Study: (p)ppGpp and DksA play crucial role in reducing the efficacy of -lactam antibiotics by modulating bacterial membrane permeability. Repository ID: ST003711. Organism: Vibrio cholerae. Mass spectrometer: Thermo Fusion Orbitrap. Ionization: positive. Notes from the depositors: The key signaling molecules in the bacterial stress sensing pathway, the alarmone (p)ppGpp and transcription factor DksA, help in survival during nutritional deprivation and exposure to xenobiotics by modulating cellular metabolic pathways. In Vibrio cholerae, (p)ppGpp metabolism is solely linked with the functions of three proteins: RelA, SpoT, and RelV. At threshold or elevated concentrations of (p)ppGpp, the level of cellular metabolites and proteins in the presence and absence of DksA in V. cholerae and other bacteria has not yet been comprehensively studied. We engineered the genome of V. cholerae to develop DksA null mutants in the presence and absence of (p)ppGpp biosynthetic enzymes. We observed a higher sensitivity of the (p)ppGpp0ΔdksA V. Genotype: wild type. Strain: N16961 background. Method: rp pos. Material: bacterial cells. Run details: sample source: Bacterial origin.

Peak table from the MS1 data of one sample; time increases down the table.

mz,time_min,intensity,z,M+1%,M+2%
141.0910,0.10,2.1e4,-,-,-
101.0235,0.22,6.5e3,-,-,-
253.1800,0.25,4.4e3,-,-,-
128.1071,0.28,5.8e3,-,-,-
158.1257,0.28,4.1e3,-,-,-
223.1604,0.31,6.1e3,-,-,-
142.0863,0.31,5.8e3,-,-,-
193.1216,0.34,7.2e3,-,-,-
112.0758,0.34,5.7e3,-,-,-
203.1278,0.34,4.9e3,-,-,-
151.9746,0.37,4.8e3,-,-,-
313.2739,0.37,4.6e3,-,-,-
91.0544,0.40,6.0e3,-,-,-
182.9852,0.43,5.0e3,-,-,-
194.1468,0.46,5.1e3,-,-,-
176.9706,0.55,3.6e4,-,-,-
166.9864,0.55,3.0e4,-,-,-
143.9969,0.55,2.5e4,-,-,-
184.0581,0.60,3.3e4,-,-,-
225.1827,0.60,3.3e4,-,-,-
183.1015,0.60,1.4e4,-,-,-
192.9872,0.69,3.0e4,-,-,-
74.0602,0.72,3.0e4,-,-,-
131.0339,0.72,2.7e4,-,-,-
104.0707,0.72,2.6e4,-,-,-
208.9822,0.72,2.4e4,-,-,-
85.0286,0.72,2.4e4,-,-,-
375.0952,0.72,1.7e4,-,-,-
122.0682,0.72,1.6e4,-,-,-
320.1454,0.72,1.3e4,-,-,-
239.0950,0.72,1.2e4,-,-,-
128.1070,0.72,7.9e3,-,-,-
261.0371,0.75,2.2e4,-,-,-
99.0442,0.75,1.7e4,-,-,-
111.0442,0.75,1.6e4,-,-,-
277.2486,0.75,1.4e4,-,-,-
100.0839,0.75,1.1e4,-,-,-
110.1046,0.75,1.1e4,-,-,-
193.1221,0.75,7.9e3,-,-,-
404.0256,0.78,4.2e4,-,-,-
630.0710,0.78,3.7e4,-,-,-
207.0976,0.78,3.5e4,-,-,-
186.0761,0.78,2.3e4,-,-,-
113.0234,0.78,1.8e4,-,-,-
191.1027,0.78,1.4e4,-,-,-
93.0700,0.78,1.2e4,-,-,-
146.0812,0.78,1.0e4,-,-,-
589.0445,0.78,9.3e3,-,-,-
381.0794,0.81,3.8e4,-,-,-
405.0096,0.81,2.8e4,-,-,-
145.0496,0.81,2.4e4,-,-,-
127.0390,0.81,2.3e4,-,-,-
88.0395,0.81,2.1e4,-,-,-
130.9648,0.81,1.9e4,-,-,-
114.0551,0.81,1.6e4,-,-,-
220.0815,0.81,1.6e4,-,-,-
129.0659,0.81,1.4e4,-,-,-
93.0547,0.81,1.3e4,-,-,-
138.0551,0.81,1.2e4,-,-,-
129.0545,0.81,1.2e4,-,-,-
163.0604,0.81,1.2e4,-,-,-
107.0492,0.81,1.0e4,-,-,-
159.0648,0.81,9.9e3,-,-,-
141.0659,0.81,7.1e3,-,-,-
176.0918,0.84,4.2e4,-,-,-
429.0898,0.84,2.8e4,-,-,-
276.1191,0.84,2.8e4,-,-,-
97.0285,0.84,2.1e4,-,-,-
206.0661,0.84,1.5e4,-,-,-
173.0921,0.84,1.2e4,-,-,-
526.9538,0.84,1.2e4,-,-,-
558.0637,0.84,8.5e3,-,-,-
148.9757,0.87,3.9e4,-,-,-
119.0856,0.87,1.8e4,-,-,-
313.1007,0.87,1.4e4,-,-,-
583.0651,0.87,1.2e4,-,-,-
604.0431,0.87,1.0e4,-,-,-
217.0319,0.90,1.7e4,-,-,-
161.0960,0.90,7.4e3,-,-,-
218.9812,0.96,4.3e4,-,-,-
174.0873,0.96,3.2e4,-,-,-
234.0972,0.96,2.9e4,-,-,-
233.9458,0.96,2.3e4,-,-,-
178.9927,0.96,1.9e4,-,-,-
306.9974,0.96,1.6e4,-,-,-
237.0793,0.96,1.6e4,-,-,-
341.0034,0.96,1.4e4,-,-,-
322.9928,0.96,1.3e4,-,-,-
181.0287,0.96,9.3e3,-,-,-
205.1223,0.96,8.1e3,-,-,-
189.0733,0.96,7.8e3,-,-,-
117.0547,0.96,7.3e3,-,-,-
153.0339,0.96,7.2e3,-,-,-
208.1777,0.96,5.4e3,-,-,-
234.9536,0.99,3.0e4,-,-,-
158.0812,0.99,2.0e4,-,-,-
204.9923,0.99,1.7e4,-,-,-
203.0037,0.99,1.3e4,-,-,-
224.9247,0.99,1.0e4,-,-,-
164.9801,0.99,4.6e3,-,-,-
292.1027,1.02,2.2e4,-,-,-
192.0325,1.02,8.7e3,-,-,-
163.1481,1.02,6.5e3,-,-,-
672.1061,1.05,2.5e4,-,-,-
80.0208,1.05,2.3e4,-,-,-
180.9842,1.05,1.7e4,-,-,-
223.9437,1.05,1.7e4,-,-,-
233.1569,1.05,1.2e4,-,-,-
221.1132,1.05,8.3e3,-,-,-
192.1053,1.05,7.9e3,-,-,-
162.9737,1.08,3.8e4,-,-,-
277.1031,1.08,3.6e4,-,-,-
178.9460,1.08,3.5e4,-,-,-
345.5665,1.08,1.6e4,-,-,-
194.9902,1.08,1.5e4,-,-,-
209.9644,1.08,1.1e4,-,-,-
317.2122,1.08,7.9e3,-,-,-
690.1246,1.08,6.5e3,-,-,-
157.0244,1.11,2.0e4,-,-,-
153.0538,1.11,1.5e4,-,-,-
269.1108,1.11,1.2e4,-,-,-
118.9791,1.11,1.0e4,-,-,-
74.0683,1.11,6.0e3,-,-,-
484.1168,1.13,3.9e4,-,-,-
499.1199,1.13,2.9e4,-,-,-
190.0126,1.13,2.7e4,-,-,-
308.0643,1.13,1.6e4,-,-,-
246.9537,1.13,1.2e4,-,-,-
468.0294,1.13,7.5e3,-,-,-
244.0928,1.16,3.0e4,-,-,-
230.9813,1.16,1.8e4,-,-,-
330.9975,1.16,1.2e4,-,-,-
202.9863,1.16,1.2e4,-,-,-
190.9927,1.16,1.1e4,-,-,-
232.9743,1.16,7.0e3,-,-,-
175.1077,1.19,2.2e4,-,-,-
169.0108,1.19,2.1e4,-,-,-
249.0186,1.19,1.9e4,-,-,-
211.0690,1.19,1.7e4,-,-,-
189.0870,1.19,1.7e4,-,-,-
392.3373,1.19,1.5e4,-,-,-
446.9874,1.19,1.4e4,-,-,-
173.9611,1.19,1.2e4,-,-,-
418.0341,1.19,1.1e4,-,-,-
248.9918,1.19,1.0e4,-,-,-
205.9875,1.19,8.4e3,-,-,-
273.1673,1.19,7.8e3,-,-,-
404.3010,1.19,7.1e3,-,-,-
350.1559,1.19,6.4e3,-,-,-
139.0390,1.19,6.1e3,-,-,-
215.2006,1.19,5.0e3,-,-,-
240.1078,1.22,2.9e4,-,-,-
205.0707,1.22,2.8e4,-,-,-
261.0372,1.22,2.5e4,-,-,-
74.0238,1.22,2.5e4,-,-,-
192.1594,1.22,1.8e4,-,-,-
187.0601,1.22,1.4e4,-,-,-
115.0390,1.22,1.2e4,-,-,-
532.0391,1.22,9.7e3,-,-,-
717.1158,1.22,9.5e3,-,-,-
189.1122,1.22,7.6e3,-,-,-
241.1799,1.22,7.0e3,-,-,-
499.9667,1.22,6.0e3,-,-,-
412.0420,1.22,5.4e3,-,-,-
217.0819,1.25,2.7e4,-,-,-
711.1286,1.25,2.4e4,-,-,-
320.3160,1.25,1.7e4,-,-,-
320.1453,1.25,1.3e4,-,-,-
437.9665,1.25,1.3e4,-,-,-
239.0639,1.25,6.9e3,-,-,-
332.2796,1.25,6.4e3,-,-,-
141.0547,1.25,5.2e3,-,-,-
373.1054,1.28,4.2e4,-,-,-
441.1110,1.28,2.8e4,-,-,-
184.9856,1.28,9.3e3,-,-,-
225.1486,1.31,5.4e3,-,-,-
286.0898,1.34,3.6e4,-,-,-
125.0382,1.34,2.2e4,-,-,-
141.0911,1.34,2.1e4,-,-,-
264.1079,1.34,2.0e4,-,-,-
231.0975,1.34,1.3e4,-,-,-
179.1066,1.34,9.2e3,-,-,-
143.0816,1.34,6.0e3,-,-,-
249.1081,1.37,3.1e4,-,-,-
349.0546,1.37,2.9e4,-,-,-
206.0667,1.37,6.8e3,-,-,-
310.2071,1.37,6.8e3,-,-,-
201.1121,1.37,6.7e3,-,-,-
280.0968,1.37,6.6e3,-,-,-
182.9852,1.37,6.0e3,-,-,-
468.1020,1.37,5.3e3,-,-,-
148.0427,1.40,2.0e4,-,-,-
168.0655,1.40,1.7e4,-,-,-
246.0973,1.40,1.6e4,-,-,-
609.0925,1.40,8.0e3,-,-,-
158.0029,1.40,5.0e3,-,-,-
81.0530,1.40,4.6e3,-,-,-
221.0591,1.43,2.0e4,-,-,-
85.0286,1.43,2.0e4,-,-,-
330.0730,1.43,1.5e4,-,-,-
251.0697,1.43,1.3e4,-,-,-
149.0449,1.43,1.1e4,-,-,-
239.1489,1.43,6.5e3,-,-,-
207.2108,1.43,6.2e3,-,-,-
172.1414,1.43,5.5e3,-,-,-
104.0530,1.46,3.1e4,-,-,-
232.9969,1.46,1.5e4,-,-,-
248.9693,1.46,1.1e4,-,-,-
247.9615,1.46,1.1e4,-,-,-
255.1955,1.46,6.6e3,-,-,-
100.1122,1.46,6.2e3,-,-,-
386.0473,1.49,2.4e4,-,-,-
365.0624,1.49,5.9e3,-,-,-
140.0318,1.49,5.1e3,-,-,-
265.2526,1.52,1.0e4,-,-,-
448.0179,1.52,8.3e3,-,-,-
463.9906,1.52,7.5e3,-,-,-
139.1392,1.52,5.5e3,-,-,-
176.0554,1.55,1.9e4,-,-,-
680.1101,1.55,1.8e4,-,-,-
240.1078,1.55,1.6e4,-,-,-
198.0373,1.55,1.5e4,-,-,-
187.0601,1.55,1.1e4,-,-,-
213.2213,1.55,1.0e4,-,-,-
225.1841,1.55,7.5e3,-,-,-
133.0346,1.55,7.1e3,-,-,-
203.1067,1.55,5.9e3,-,-,-
83.0493,1.55,5.5e3,-,-,-
141.0139,1.55,5.3e3,-,-,-
205.0707,1.58,2.1e4,-,-,-
104.0707,1.58,5.3e3,-,-,-
224.0778,1.61,2.1e4,-,-,-
305.1344,1.61,1.7e4,-,-,-
217.1741,1.61,1.5e4,-,-,-
373.0807,1.61,6.7e3,-,-,-
197.1151,1.61,5.2e3,-,-,-
243.1955,1.61,4.6e3,-,-,-
138.0429,1.64,3.0e4,-,-,-
175.0017,1.64,2.7e4,-,-,-
351.0548,1.64,1.6e4,-,-,-
298.1147,1.64,1.5e4,-,-,-
224.1141,1.64,1.2e4,-,-,-
250.1299,1.64,6.9e3,-,-,-
88.0394,1.64,5.9e3,-,-,-
242.2197,1.64,5.6e3,-,-,-
143.0339,1.64,5.0e3,-,-,-
117.1023,1.64,4.6e3,-,-,-
129.0183,1.67,3.5e4,-,-,-
276.9867,1.67,3.1e4,-,-,-
175.0237,1.67,2.7e4,-,-,-
205.1183,1.67,1.6e4,-,-,-
182.1037,1.67,1.3e4,-,-,-
157.0132,1.67,1.2e4,-,-,-
236.9982,1.67,1.0e4,-,-,-
159.1128,1.67,9.5e3,-,-,-
433.2787,1.67,9.1e3,-,-,-
291.9513,1.69,2.3e4,-,-,-
147.0289,1.69,1.8e4,-,-,-
193.0343,1.69,1.5e4,-,-,-
292.9591,1.69,1.4e4,-,-,-
139.0026,1.69,1.2e4,-,-,-
262.9979,1.69,1.2e4,-,-,-
282.9303,1.69,8.4e3,-,-,-
267.2319,1.69,5.1e3,-,-,-
230.9902,1.69,4.9e3,-,-,-
115.0381,1.72,9.2e3,-,-,-
431.0681,1.72,7.0e3,-,-,-
136.0758,1.72,6.1e3,-,-,-
192.9794,1.72,4.8e3,-,-,-
179.1795,1.72,4.3e3,-,-,-
198.9849,1.75,1.7e4,-,-,-
247.1289,1.75,1.7e4,-,-,-
193.1222,1.75,8.2e3,-,-,-
194.1468,1.75,5.2e3,-,-,-
374.0975,1.78,3.7e4,-,-,-
229.2162,1.78,1.2e4,-,-,-
299.1264,1.78,8.1e3,-,-,-
288.2251,1.78,7.7e3,-,-,-
255.1955,1.78,6.8e3,-,-,-
521.1363,1.78,6.2e3,-,-,-
344.0912,1.81,7.6e3,-,-,-
369.3518,1.81,7.4e3,-,-,-
112.0758,1.81,6.0e3,-,-,-
300.0613,1.81,5.0e3,-,-,-
205.9875,1.81,4.9e3,-,-,-
125.0710,1.81,4.5e3,-,-,-
152.0319,1.84,2.9e4,-,-,-
161.9696,1.84,1.2e4,-,-,-
281.2476,1.84,9.3e3,-,-,-
374.1033,1.84,8.7e3,-,-,-
74.0683,1.84,7.2e3,-,-,-
332.2796,1.84,6.3e3,-,-,-
115.0503,1.84,6.3e3,-,-,-
116.9474,1.84,6.2e3,-,-,-
145.0972,1.84,5.8e3,-,-,-
203.1067,1.84,5.5e3,-,-,-
307.1122,1.84,5.4e3,-,-,-
272.2666,1.84,4.5e3,-,-,-
298.0820,1.87,2.8e4,-,-,-
241.1799,1.87,6.3e3,-,-,-
122.9295,1.87,5.1e3,-,-,-
316.1332,1.87,4.8e3,-,-,-
290.1347,1.90,1.9e4,-,-,-
129.0545,1.90,9.5e3,-,-,-
162.0584,1.90,9.2e3,-,-,-
100.1122,1.90,8.1e3,-,-,-
182.9852,1.90,5.3e3,-,-,-
166.0944,1.90,5.2e3,-,-,-
142.1672,1.90,5.2e3,-,-,-
175.9606,1.90,5.0e3,-,-,-
265.2163,1.90,4.7e3,-,-,-
266.0424,1.93,4.4e4,-,-,-
97.1013,1.93,2.6e4,-,-,-
270.0139,1.93,2.1e4,-,-,-
133.1012,1.93,1.9e4,-,-,-
82.0734,1.93,1.7e4,-,-,-
332.5620,1.93,7.1e3,-,-,-
375.1018,1.93,6.8e3,-,-,-
372.1054,1.96,3.7e4,-,-,-
141.0911,1.96,2.0e4,-,-,-
306.3003,1.96,1.4e4,-,-,-
332.1453,1.96,1.2e4,-,-,-
201.1849,1.96,9.3e3,-,-,-
193.1220,1.96,8.7e3,-,-,-
455.4073,1.96,7.7e3,-,-,-
119.0703,1.96,6.3e3,-,-,-
141.0659,1.96,6.1e3,-,-,-
147.9657,1.96,6.0e3,-,-,-
161.1172,1.96,5.5e3,-,-,-
175.0965,1.96,5.1e3,-,-,-
245.1132,1.99,1.7e4,-,-,-
227.1642,1.99,7.1e3,-,-,-
111.0554,1.99,6.8e3,-,-,-
245.9489,1.99,5.9e3,-,-,-
218.1832,1.99,5.6e3,-,-,-
195.0998,1.99,5.1e3,-,-,-
88.0394,1.99,5.0e3,-,-,-
227.2370,2.02,1.5e4,-,-,-
233.1133,2.02,9.5e3,-,-,-
520.1394,2.02,8.3e3,-,-,-
163.0605,2.02,5.9e3,-,-,-
225.1486,2.02,5.8e3,-,-,-
152.9691,2.02,5.3e3,-,-,-
158.1257,2.02,4.3e3,-,-,-
141.1638,2.05,4.4e4,-,-,-
391.1088,2.05,1.7e4,-,-,-
259.1037,2.05,1.1e4,-,-,-
184.9693,2.05,1.1e4,-,-,-
177.0070,2.05,7.8e3,-,-,-
354.0576,2.05,7.3e3,-,-,-
442.3012,2.05,5.4e3,-,-,-
267.2683,2.05,5.3e3,-,-,-
249.1850,2.08,2.0e4,-,-,-
197.1900,2.08,1.2e4,-,-,-
255.0810,2.08,1.2e4,-,-,-
163.1481,2.08,7.8e3,-,-,-
139.0390,2.08,6.2e3,-,-,-
299.0618,2.11,2.9e4,-,-,-
224.0670,2.11,2.1e4,-,-,-
139.0503,2.11,1.8e4,-,-,-
193.1220,2.11,1.0e4,-,-,-
243.2319,2.11,6.9e3,-,-,-
85.0649,2.14,2.3e4,-,-,-
217.9508,2.14,9.5e3,-,-,-
81.0448,2.14,6.9e3,-,-,-
130.1308,2.14,6.5e3,-,-,-
252.1887,2.14,5.2e3,-,-,-
259.1905,2.14,4.6e3,-,-,-
393.0341,2.17,3.7e4,-,-,-
115.0390,2.17,3.3e4,-,-,-
321.9982,2.17,3.3e4,-,-,-
249.9770,2.17,3.2e4,-,-,-
307.9826,2.17,2.8e4,-,-,-
259.0299,2.17,2.7e4,-,-,-
279.0292,2.17,2.7e4,-,-,-
162.9978,2.17,2.6e4,-,-,-
235.9614,2.17,2.5e4,-,-,-
174.9914,2.17,2.4e4,-,-,-
207.0080,2.17,2.3e4,-,-,-
297.0397,2.17,2.3e4,-,-,-
311.0554,2.17,2.0e4,-,-,-
220.9969,2.17,1.8e4,-,-,-
221.0237,2.17,1.7e4,-,-,-
208.9298,2.17,1.7e4,-,-,-
187.0087,2.17,1.7e4,-,-,-
281.0245,2.17,1.3e4,-,-,-
293.0448,2.17,1.3e4,-,-,-
119.0340,2.17,1.2e4,-,-,-
256.9904,2.17,8.0e3,-,-,-
389.1623,2.17,7.7e3,-,-,-
296.9895,2.17,7.3e3,-,-,-
205.0193,2.17,6.8e3,-,-,-
237.1849,2.17,6.7e3,-,-,-
430.0889,2.17,6.1e3,-,-,-
190.9637,2.17,5.2e3,-,-,-
264.1078,2.20,2.9e4,-,-,-
246.0972,2.20,2.4e4,-,-,-
373.0806,2.20,7.0e3,-,-,-
329.0054,2.20,5.8e3,-,-,-
191.1794,2.20,5.7e3,-,-,-
